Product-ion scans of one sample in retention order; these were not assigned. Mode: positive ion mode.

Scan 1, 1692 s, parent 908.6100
strong (>30%): 890.6482 648.5034
medium (5-30%): 879.5942 872.6238 647.6540 849.5805 891.7419 282.8594 873.5816 712.6452 650.6419 570.3487 184.0694 287.0579 852.3403 850.5411
weak (<5%): 626.4420 723.6667

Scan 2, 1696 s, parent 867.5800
strong (>30%): 849.5586
medium (5-30%): 656.5495 682.6006 850.5313 184.0058 769.6755 831.6998 607.5960 729.4659 832.6358 627.5157 654.6742 835.6918
weak (<5%): 585.6575 808.5544 385.2630 606.4989 655.6704

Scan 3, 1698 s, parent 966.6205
strong (>30%): 725.2788 781.3798 669.3621
medium (5-30%): 948.6177 613.1902 763.4427 707.3681 837.4561 949.5952 605.5237
weak (<5%): 819.5892 668.5083 706.7136 834.4188 845.6868 875.5960 930.7189 543.3636

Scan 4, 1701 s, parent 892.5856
strong (>30%): 763.3576 707.3296 819.4103 745.4297 557.2083
medium (5-30%): 501.1609 689.3648 801.4996 651.2586 857.5330 874.5948 539.2801 875.5894 483.1728 633.3357
weak (<5%): 764.1386 323.1828 595.2836

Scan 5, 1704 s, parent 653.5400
strong (>30%): 341.2768 597.3584 367.2951 369.2647 635.5016
medium (5-30%): 267.1889 295.2171 342.2693 171.0487 598.3728 185.0800 636.4307 201.1111 213.1074 199.1193 159.0595 157.0526 145.0156

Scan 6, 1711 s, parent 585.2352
strong (>30%): 568.1503
medium (5-30%): 211.1561 340.0025
weak (<5%): 568.8487

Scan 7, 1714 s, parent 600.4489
strong (>30%): 313.2341 544.3652 314.2561 582.3335
medium (5-30%): 583.4675 543.4026 269.2017 270.1824 488.3543
weak (<5%): 263.2256 203.1459 204.1132 526.4993 367.3293 565.3858 592.0577 343.3569 499.3140

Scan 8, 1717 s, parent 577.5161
strong (>30%): 577.5100 265.2047
medium (5-30%): 239.1465 321.2587 503.4630 247.1501
weak (<5%): 559.4570 237.1841 521.3416 135.0208 149.0460 151.0588 341.2694 165.1356 137.0200 163.0818 267.2386 221.1507

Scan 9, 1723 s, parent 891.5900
strong (>30%): 873.6201 631.5918 706.6793
medium (5-30%): 874.6922 855.5497 856.6171 539.3769 862.6155 607.1254 521.4277 184.0982 847.7655 630.6956 831.6765 609.4714 629.6130
weak (<5%): 583.3190 505.2963

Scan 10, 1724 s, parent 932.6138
strong (>30%): 914.6265 932.6113 672.6893 897.6625
medium (5-30%): 287.0580 876.6224 791.7476 640.4988 691.4106 736.6480 841.7205 872.6620 635.4924 572.3818 821.0040 866.2349 904.4944 886.1859

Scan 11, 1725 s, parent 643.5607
strong (>30%): 643.5668 359.2634 341.2810
medium (5-30%): 285.1875 625.4571 626.4715 587.4886 267.2621 303.1951 191.1402 520.3378 569.5110 500.3086 373.2539 355.2879
weak (<5%): 189.1564 360.2533 374.2443

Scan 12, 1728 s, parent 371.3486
strong (>30%): 259.1671 315.2219 353.3004 279.2485 355.0944 111.1053 97.0965 316.3172 125.1220
medium (5-30%): 241.1557 297.2802 226.2485 147.0285 128.9959 153.1359 167.1447 139.0886 93.0646

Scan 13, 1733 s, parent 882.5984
strong (>30%): 864.6087 622.5355 572.4610
medium (5-30%): 283.0650 865.7184 607.9062 184.0100 847.5927 627.5273 544.3802 846.6152 475.2800 795.5156 564.5423 623.5536 726.0895 621.5164 810.7427

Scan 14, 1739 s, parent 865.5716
strong (>30%): 680.5918 847.5891
medium (5-30%): 605.5272 848.5568 654.5770 679.5890 830.5333 521.4338 819.7075 583.3005 184.0716 829.6640 821.7527 857.4034 704.1157 744.6315
weak (<5%): 509.3326 606.3817

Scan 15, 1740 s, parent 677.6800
strong (>30%): 339.3046 340.3036 338.3013
medium (5-30%): 183.9979 621.3444 660.5070
weak (<5%): 659.4285 322.2910 321.2371 603.3882 622.3630 617.3983 185.0397

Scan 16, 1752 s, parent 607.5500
strong (>30%): 266.2121 265.1874 551.3326 589.4428 267.2148 268.2183
medium (5-30%): 322.2484 533.5090 532.5070 247.1683 248.1968 298.2677 321.3332 269.2096 323.2328 249.1986 184.0379 149.0338

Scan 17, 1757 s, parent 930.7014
strong (>30%): 912.7610
medium (5-30%): 874.5895 886.6266 286.9525 913.7301 637.5290 870.5294 638.3969 298.9748 659.4913 309.3124 581.2640 670.6984 884.7490 895.6699 872.5900 538.5102 481.5161

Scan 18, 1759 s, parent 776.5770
strong (>30%): 758.5565 591.5309 183.9994
weak (<5%): 577.5092 759.3208

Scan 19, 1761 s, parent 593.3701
strong (>30%): 537.3376 585.0594 575.4259
medium (5-30%): 547.4423 519.3132 576.4040 536.5126 459.1140 265.2251 267.2383 253.2697 184.0155 298.3241 538.3096 266.2184
weak (<5%): 557.4079 235.2262 219.2266

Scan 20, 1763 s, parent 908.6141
strong (>30%): 648.5967 890.6360 891.5682
medium (5-30%): 282.9131 647.5798 650.5476 626.8091 899.8909 255.1414 848.8052 570.4496 227.2084 649.4254 872.5376 723.5706 666.6130 873.7015 849.5277

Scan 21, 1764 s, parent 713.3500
strong (>30%): 696.3300 579.4458
medium (5-30%): 695.3877 657.3354 578.4670 650.2693 639.4431
weak (<5%): 577.6006 678.4929 683.5154 337.2646 184.0229 459.3348

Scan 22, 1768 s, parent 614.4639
strong (>30%): 597.3975 596.2444 327.2802 558.3353 481.2726 328.2827
medium (5-30%): 579.3995 275.0439 269.2869 513.4509 557.6722 270.2684 578.4342 358.1510 554.2859 502.3766 540.3467 229.1126

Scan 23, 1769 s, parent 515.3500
strong (>30%): 458.3042 459.2547
medium (5-30%): 457.3747

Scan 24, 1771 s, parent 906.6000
strong (>30%): 888.5966 646.3366 889.6860 870.5789 607.5833
medium (5-30%): 721.7571 891.0986 862.5401 283.0981 568.2394 518.4041 760.8213 863.6353 668.3199 876.6207 647.0141 499.4160 860.0320

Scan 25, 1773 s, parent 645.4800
strong (>30%): 627.4575 132.0543 184.0046 589.3794 628.5046
medium (5-30%): 636.8066 133.0571 475.2979 341.3330 637.5250 590.3536 360.2950 609.5508 342.2574 359.2993 610.6364 307.2477 503.2848

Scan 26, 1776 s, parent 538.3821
strong (>30%): 520.3751
medium (5-30%): 397.3514 521.3048
weak (<5%): 477.3234 270.2431

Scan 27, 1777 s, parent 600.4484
strong (>30%): 314.2575 313.2642 583.4971 582.3773
medium (5-30%): 513.3862 544.2828 269.2605 270.3114 516.4039 343.2819 488.3143
weak (<5%): 360.1971 545.2888 565.5058 265.3046 272.2379 554.7342 564.6248

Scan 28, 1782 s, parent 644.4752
strong (>30%): 132.0513 627.4186 626.5452 355.3082 359.2897
medium (5-30%): 341.2642 360.3133 585.5061 609.5027 285.3353 184.0135 625.6194 356.3636 589.3768 588.4962 342.3386 608.5974 191.1783

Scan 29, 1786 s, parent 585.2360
strong (>30%): 529.3474 568.2506 567.6208
medium (5-30%): 211.1382 339.9308 566.4798 298.2405 270.2406 297.1349 528.3386 473.2389 374.2726 299.3293 373.2973
weak (<5%): 271.3006 269.2217 325.1598 375.2723

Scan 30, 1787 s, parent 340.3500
strong (>30%): 322.3056 323.3269 304.3018
medium (5-30%): 305.3007 265.2325
weak (<5%): 283.2418 284.1996 255.2315 266.2231 241.1973 247.2285 269.2685 321.3439 135.0642 227.1984 248.2202 97.0981 213.1837

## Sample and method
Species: Homo sapiens
Acquired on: LTQ Orbitrap Velos
Preparation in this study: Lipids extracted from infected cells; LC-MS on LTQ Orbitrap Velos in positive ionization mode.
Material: cells
Time: 72 h post-infection
Treatment: mock infection
Strain: 2B4
Method: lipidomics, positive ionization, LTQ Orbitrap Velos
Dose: MOI 5
Project: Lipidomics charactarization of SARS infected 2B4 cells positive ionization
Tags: proteomics
MassIVE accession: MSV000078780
